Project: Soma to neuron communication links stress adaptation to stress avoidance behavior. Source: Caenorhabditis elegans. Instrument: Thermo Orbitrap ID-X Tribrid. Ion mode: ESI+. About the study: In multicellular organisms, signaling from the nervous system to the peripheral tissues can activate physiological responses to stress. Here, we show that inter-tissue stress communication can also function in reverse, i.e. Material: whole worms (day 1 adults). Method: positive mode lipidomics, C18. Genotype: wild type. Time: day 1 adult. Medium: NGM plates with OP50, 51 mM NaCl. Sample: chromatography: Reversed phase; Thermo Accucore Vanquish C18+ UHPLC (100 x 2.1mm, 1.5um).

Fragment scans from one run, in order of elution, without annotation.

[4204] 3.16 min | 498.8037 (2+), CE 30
104.107 ... 12
115.039 ... 8
123.117 ... 36
159.065 ... 9
176.092 ... 5
184.074 ... 16
184.134 ... 6
202.107 ... 22
216.123 ... 100
217.127 ... 7
284.186 ... 15
284.683 ... 36
285.183 ... 19
291.193 ... 17
298.203 ... 7
391.743 ... 68
392.246 ... 13
485.287 ... 15
498.803 ... 39
699.405 ... 18
700.413 ... 10
742.448 ... 6

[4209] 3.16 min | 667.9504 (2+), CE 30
146.384 ... 4
166.159 ... 6
184.170 ... 37
194.187 ... 5
202.108 ... 10
302.198 ... 6
367.267 ... 5
375.769 ... 13
385.267 ... 5
426.273 ... 7
476.317 ... 20
476.679 ... 6
476.823 ... 13
489.320 ... 4
517.357 ... 26
517.862 ... 15
576.736 ... 6
617.903 ... 25
618.412 ... 15
667.951 ... 100
868.552 ... 17
1151.751 ... 11

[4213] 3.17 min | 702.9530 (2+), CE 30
166.159 ... 25
184.074 ... 49
202.108 ... 30
216.123 ... 38
284.185 ... 14
298.201 ... 26
312.715 ... 47
313.217 ... 13
325.723 ... 14
341.242 ... 22
353.753 ... 15
485.289 ... 16
495.343 ... 17
541.350 ... 15
595.893 ... 14
596.397 ... 13
636.932 ... 15
637.437 ... 16
702.954 ... 100
824.530 ... 13
1107.710 ... 19
1108.707 ... 14

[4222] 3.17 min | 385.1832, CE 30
56.026 ... 48
59.060 ... 59
64.981 ... 55
88.112 ... 100
97.065 ... 60
109.065 ... 82

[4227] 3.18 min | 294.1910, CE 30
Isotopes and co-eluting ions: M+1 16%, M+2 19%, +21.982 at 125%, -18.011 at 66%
55.648 ... 87
71.798 ... 90
82.399 ... 89
204.234 ... 100

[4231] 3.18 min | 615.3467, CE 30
89.060 ... 100
133.086 ... 89
177.113 ... 49
220.896 ... 43
326.116 ... 40
444.788 ... 42
545.468 ... 41

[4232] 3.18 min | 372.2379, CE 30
88.112 ... 100
101.888 ... 33
116.127 ... 34
137.045 ... 33
212.237 ... 38

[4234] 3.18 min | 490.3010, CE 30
59.060 ... 33
88.112 ... 100
99.044 ... 33
158.159 ... 29
182.189 ... 29
250.115 ... 40
420.994 ... 31

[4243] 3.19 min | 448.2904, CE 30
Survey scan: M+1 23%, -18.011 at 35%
88.112 ... 100
97.065 ... 49
99.044 ... 21
410.212 ... 21

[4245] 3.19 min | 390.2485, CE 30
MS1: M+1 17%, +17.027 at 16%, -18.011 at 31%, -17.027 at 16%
69.052 ... 74
74.096 ... 77
113.060 ... 100
149.024 ... 89
178.188 ... 88
199.884 ... 88
280.948 ... 80
338.843 ... 90

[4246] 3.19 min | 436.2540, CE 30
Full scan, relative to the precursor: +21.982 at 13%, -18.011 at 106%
91.947 ... 89
106.709 ... 96
259.061 ... 94
355.245 ... 100

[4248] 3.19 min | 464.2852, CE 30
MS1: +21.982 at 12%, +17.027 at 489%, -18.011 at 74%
88.112 ... 100
316.664 ... 53
322.680 ... 57
367.985 ... 72

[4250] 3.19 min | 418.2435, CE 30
69.378 ... 81
74.096 ... 76
88.112 ... 100
89.406 ... 76
99.044 ... 81
123.327 ... 82
135.278 ... 76

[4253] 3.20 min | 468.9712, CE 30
58.065 ... 55
59.060 ... 54
88.112 ... 61
89.060 ... 86
102.127 ... 42
123.117 ... 100
133.086 ... 83
179.790 ... 37
202.106 ... 81
216.123 ... 83
217.198 ... 38
283.177 ... 41
285.183 ... 52
299.197 ... 34
312.717 ... 42
322.173 ... 35
355.132 ... 45

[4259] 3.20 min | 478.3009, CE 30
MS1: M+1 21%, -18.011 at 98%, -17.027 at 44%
88.112 ... 66
99.044 ... 100
99.856 ... 49
141.091 ... 57
249.240 ... 53

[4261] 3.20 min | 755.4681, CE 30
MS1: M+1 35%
84.081 ... 33
123.117 ... 61
157.158 ... 20
166.160 ... 18
184.073 ... 29
196.214 ... 20
216.124 ... 100
258.171 ... 78
285.180 ... 29
298.203 ... 31
340.251 ... 53
499.300 ... 36
542.570 ... 20
755.463 ... 100

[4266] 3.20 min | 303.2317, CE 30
51.667 ... 80
117.642 ... 91
180.075 ... 100
181.765 ... 84

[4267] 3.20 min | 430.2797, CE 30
59.060 ... 40
87.896 ... 34
88.112 ... 100
113.126 ... 31

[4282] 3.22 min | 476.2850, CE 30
57.004 ... 54
58.078 ... 59
88.112 ... 83
97.065 ... 66
159.098 ... 53
433.234 ... 100

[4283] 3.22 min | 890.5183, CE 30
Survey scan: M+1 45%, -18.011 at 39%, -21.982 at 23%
104.107 ... 2
125.000 ... 3
184.073 ... 100
844.473 ... 4

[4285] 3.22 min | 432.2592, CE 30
88.112 ... 100
98.692 ... 27
119.086 ... 48
127.489 ... 32
127.664 ... 26
141.366 ... 26
426.722 ... 35

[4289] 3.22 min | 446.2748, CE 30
88.112 ... 100
214.443 ... 28
265.904 ... 33
333.822 ... 27

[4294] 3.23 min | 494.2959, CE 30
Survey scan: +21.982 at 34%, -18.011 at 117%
117.173 ... 31
123.081 ... 49
134.452 ... 36
165.952 ... 28
236.670 ... 30
254.668 ... 36
339.290 ... 100

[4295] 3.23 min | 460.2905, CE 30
59.060 ... 55
88.113 ... 66
119.086 ... 100
286.219 ... 45
354.065 ... 36

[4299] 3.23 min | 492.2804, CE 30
55.986 ... 53
99.044 ... 60
146.982 ... 98
320.790 ... 46
346.339 ... 76
363.173 ... 100

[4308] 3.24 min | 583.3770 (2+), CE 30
123.117 ... 18
144.348 ... 16
146.770 ... 15
172.721 ... 15
208.325 ... 14
216.124 ... 31
323.026 ... 16
476.323 ... 28
583.380 ... 100

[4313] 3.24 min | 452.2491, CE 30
63.075 ... 77
89.060 ... 100
99.045 ... 78
244.082 ... 89
282.157 ... 100
326.194 ... 79

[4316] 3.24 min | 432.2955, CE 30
59.060 ... 83
88.112 ... 100
111.089 ... 47
268.273 ... 40
428.197 ... 51

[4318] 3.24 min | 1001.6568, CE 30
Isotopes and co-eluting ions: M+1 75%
184.073 ... 99
231.964 ... 11
504.347 ... 17
522.355 ... 100

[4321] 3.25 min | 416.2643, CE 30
63.913 ... 37
85.028 ... 51
88.112 ... 74
131.893 ... 33
162.061 ... 43
283.264 ... 100
297.277 ... 62
352.415 ... 37

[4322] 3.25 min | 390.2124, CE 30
52.036 ... 48
85.087 ... 52
88.112 ... 100
97.064 ... 63
104.059 ... 49
149.024 ... 66

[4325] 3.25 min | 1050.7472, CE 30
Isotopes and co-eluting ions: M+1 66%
125.001 ... 2
184.073 ... 100
258.110 ... 4
346.341 ... 2
350.901 ... 2
504.344 ... 11
511.388 ... 9
522.355 ... 51
523.362 ... 6
529.399 ... 50
530.402 ... 5
1050.742 ... 2

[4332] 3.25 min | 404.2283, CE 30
88.112 ... 100
137.824 ... 44
191.242 ... 47
302.909 ... 45

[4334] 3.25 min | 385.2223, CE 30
88.112 ... 90
97.065 ... 100
350.698 ... 90

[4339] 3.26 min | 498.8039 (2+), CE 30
115.039 ... 5
123.117 ... 39
159.065 ... 8
176.091 ... 6
184.133 ... 6
202.107 ... 20
216.123 ... 100
217.126 ... 9
284.186 ... 13
284.683 ... 27
285.184 ... 12
291.194 ... 16
291.695 ... 6
298.199 ... 9
391.743 ... 75
392.245 ... 30
416.229 ... 5
485.285 ... 21
498.804 ... 47
699.407 ... 27
700.408 ... 9
742.448 ... 7

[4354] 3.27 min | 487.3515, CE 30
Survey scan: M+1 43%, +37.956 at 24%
59.060 ... 11
78.941 ... 9
96.060 ... 9
131.906 ... 9
220.087 ... 9
223.248 ... 9
224.163 ... 10
346.333 ... 100

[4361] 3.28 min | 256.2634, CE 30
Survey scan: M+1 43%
87.913 ... 21
111.044 ... 35
166.047 ... 22
256.262 ... 100

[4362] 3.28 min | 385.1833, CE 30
88.112 ... 93
97.064 ... 95
109.065 ... 100
145.061 ... 57
204.130 ... 60

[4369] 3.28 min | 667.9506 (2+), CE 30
184.074 ... 25
184.170 ... 45
201.485 ... 22
262.081 ... 22
308.123 ... 23
366.268 ... 20
389.242 ... 19
529.510 ... 20
667.947 ... 100
1056.629 ... 24

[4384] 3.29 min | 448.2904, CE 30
52.492 ... 27
88.112 ... 100
112.971 ... 23
128.806 ... 22
144.261 ... 25
145.344 ... 21
181.409 ... 26
311.366 ... 25

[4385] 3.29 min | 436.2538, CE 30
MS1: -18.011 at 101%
56.711 ... 93
73.747 ... 98
123.577 ... 95
145.281 ... 90
325.144 ... 100
362.439 ... 95
385.147 ... 96

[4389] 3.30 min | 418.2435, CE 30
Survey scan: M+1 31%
88.112 ... 100
97.064 ... 71
100.873 ... 59
109.102 ... 70
123.081 ... 76
188.965 ... 61
365.115 ... 64

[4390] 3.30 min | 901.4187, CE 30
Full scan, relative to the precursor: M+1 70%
104.108 ... 6
184.074 ... 75
185.077 ... 6
225.113 ... 8
310.116 ... 5
775.780 ... 6
901.420 ... 100

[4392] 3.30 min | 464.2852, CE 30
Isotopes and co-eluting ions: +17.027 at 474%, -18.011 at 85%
58.401 ... 45
88.112 ... 100
91.834 ... 44
136.551 ... 45
216.285 ... 47
294.434 ... 45
338.807 ... 51

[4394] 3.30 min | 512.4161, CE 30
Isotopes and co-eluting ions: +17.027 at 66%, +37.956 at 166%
86.096 ... 38
88.112 ... 37
89.060 ... 100
133.086 ... 91
177.113 ... 51
184.074 ... 82
185.077 ... 42
200.776 ... 40
202.914 ... 33
297.295 ... 39
446.804 ... 34

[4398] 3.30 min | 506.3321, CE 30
59.060 ... 63
88.112 ... 77
99.044 ... 100
452.031 ... 67

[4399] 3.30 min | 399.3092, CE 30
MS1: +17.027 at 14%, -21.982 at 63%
59.061 ... 13
81.070 ... 18
95.085 ... 14
109.100 ... 16
189.186 ... 12
301.314 ... 11
339.289 ... 21
399.307 ... 100

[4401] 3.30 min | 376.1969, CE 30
88.112 ... 100
97.065 ... 58
99.044 ... 58
113.060 ... 63
148.020 ... 58

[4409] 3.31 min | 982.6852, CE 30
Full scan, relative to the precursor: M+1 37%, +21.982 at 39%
104.107 ... 82
184.073 ... 100
233.833 ... 12
482.476 ... 15
529.399 ... 98
792.745 ... 14

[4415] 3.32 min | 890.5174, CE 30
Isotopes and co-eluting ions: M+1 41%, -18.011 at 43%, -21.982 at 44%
184.052 ... 3
184.073 ... 100
185.078 ... 2
202.028 ... 2
321.233 ... 2

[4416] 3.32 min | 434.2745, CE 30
88.112 ... 100
103.878 ... 52
265.251 ... 54
292.759 ... 52
339.291 ... 55
410.785 ... 50

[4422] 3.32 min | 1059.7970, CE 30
184.074 ... 100
281.832 ... 14
529.400 ... 53
530.402 ... 48
531.405 ... 24
551.381 ... 16
929.225 ... 12

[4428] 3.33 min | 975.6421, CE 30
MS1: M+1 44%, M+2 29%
104.107 ... 75
184.073 ... 100
392.311 ... 33
522.355 ... 90

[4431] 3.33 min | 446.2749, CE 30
50.895 ... 36
53.954 ... 35
88.112 ... 100
98.928 ... 33
99.045 ... 41
100.939 ... 35
331.992 ... 35

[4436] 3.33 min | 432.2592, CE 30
52.772 ... 27
76.310 ... 30
76.728 ... 27
88.112 ... 100
119.085 ... 40
149.620 ... 32
168.651 ... 32

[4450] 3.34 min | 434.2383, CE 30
74.096 ... 64
88.112 ... 100
97.065 ... 59
99.044 ... 79
113.061 ... 59
115.076 ... 53
339.289 ... 65
428.097 ... 58

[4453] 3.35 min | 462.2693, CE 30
88.112 ... 100
95.020 ... 42
97.065 ... 66
174.855 ... 44
254.975 ... 41

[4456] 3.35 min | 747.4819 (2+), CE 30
156.329 ... 15
178.957 ... 15
184.073 ... 100
216.124 ... 36
558.223 ... 17
747.485 ... 67

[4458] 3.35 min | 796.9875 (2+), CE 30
153.942 ... 17
184.074 ... 74
185.699 ... 16
202.107 ... 30
216.123 ... 54
598.856 ... 19
796.980 ... 100
962.357 ... 22

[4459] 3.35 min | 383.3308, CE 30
97.065 ... 39
123.042 ... 41
139.117 ... 38
181.974 ... 33
196.992 ... 41
292.160 ... 34
383.330 ... 100

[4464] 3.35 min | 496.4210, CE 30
88.112 ... 62
89.060 ... 100
104.107 ... 71
111.137 ... 29
133.086 ... 96
184.074 ... 100
203.805 ... 28
283.174 ... 32
374.112 ... 30

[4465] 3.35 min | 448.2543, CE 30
50.427 ... 15
50.478 ... 16
52.320 ... 15
88.112 ... 100
97.065 ... 19
112.195 ... 16
117.417 ... 15
119.623 ... 19
125.630 ... 16
126.804 ... 16
129.239 ... 18
144.393 ... 16
147.550 ... 18

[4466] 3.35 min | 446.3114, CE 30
87.931 ... 26
88.112 ... 100
123.117 ... 36
149.902 ... 34
184.803 ... 28
308.837 ... 27
